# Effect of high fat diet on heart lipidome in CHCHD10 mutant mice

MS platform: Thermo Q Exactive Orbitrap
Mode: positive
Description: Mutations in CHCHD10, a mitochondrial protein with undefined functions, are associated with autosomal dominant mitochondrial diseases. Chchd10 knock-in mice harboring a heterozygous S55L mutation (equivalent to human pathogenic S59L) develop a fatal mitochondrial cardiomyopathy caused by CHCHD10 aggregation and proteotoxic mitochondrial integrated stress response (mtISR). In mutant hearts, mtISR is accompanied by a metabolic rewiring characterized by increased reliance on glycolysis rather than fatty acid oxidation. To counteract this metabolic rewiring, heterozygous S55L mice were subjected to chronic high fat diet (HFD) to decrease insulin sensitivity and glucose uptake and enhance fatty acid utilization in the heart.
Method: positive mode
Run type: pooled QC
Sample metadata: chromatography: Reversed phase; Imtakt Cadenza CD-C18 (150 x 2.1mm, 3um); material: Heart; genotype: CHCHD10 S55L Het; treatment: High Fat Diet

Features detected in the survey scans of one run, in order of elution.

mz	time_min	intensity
780.5891	27.53	4.2e5
812.5458	27.53	4.2e5
844.7366	27.53	4.1e5
828.5488	27.53	4.1e5
947.7446	27.53	4.1e5
836.5462	27.53	4.1e5
829.7972	27.53	4.1e5
949.7596	27.53	4.0e5
889.8019	27.53	3.8e5
837.5468	27.53	3.7e5
575.5025	27.53	3.6e5
887.5633	27.53	3.6e5
898.7841	27.56	3.8e6
872.7685	27.56	3.6e6
812.6544	27.56	2.0e6
881.7556	27.56	1.3e6
924.7989	27.56	1.2e6
822.7532	27.56	1.0e6
896.7683	27.56	1.0e6
905.7570	27.56	9.6e5
638.5712	27.56	9.0e5
903.7421	27.56	5.3e5
948.7992	27.56	4.5e5
877.7269	27.56	4.2e5
931.7068	27.56	3.7e5
537.5351	27.56	3.5e5
850.7834	27.58	5.4e6
830.5680	27.58	2.2e6
846.7527	27.58	1.8e6
928.8298	27.58	1.7e6
926.8144	27.58	1.6e6
524.3709	27.58	9.4e5
922.7837	27.58	9.3e5
950.8143	27.58	7.5e5
820.7370	27.58	6.9e5
824.7668	27.58	5.2e5
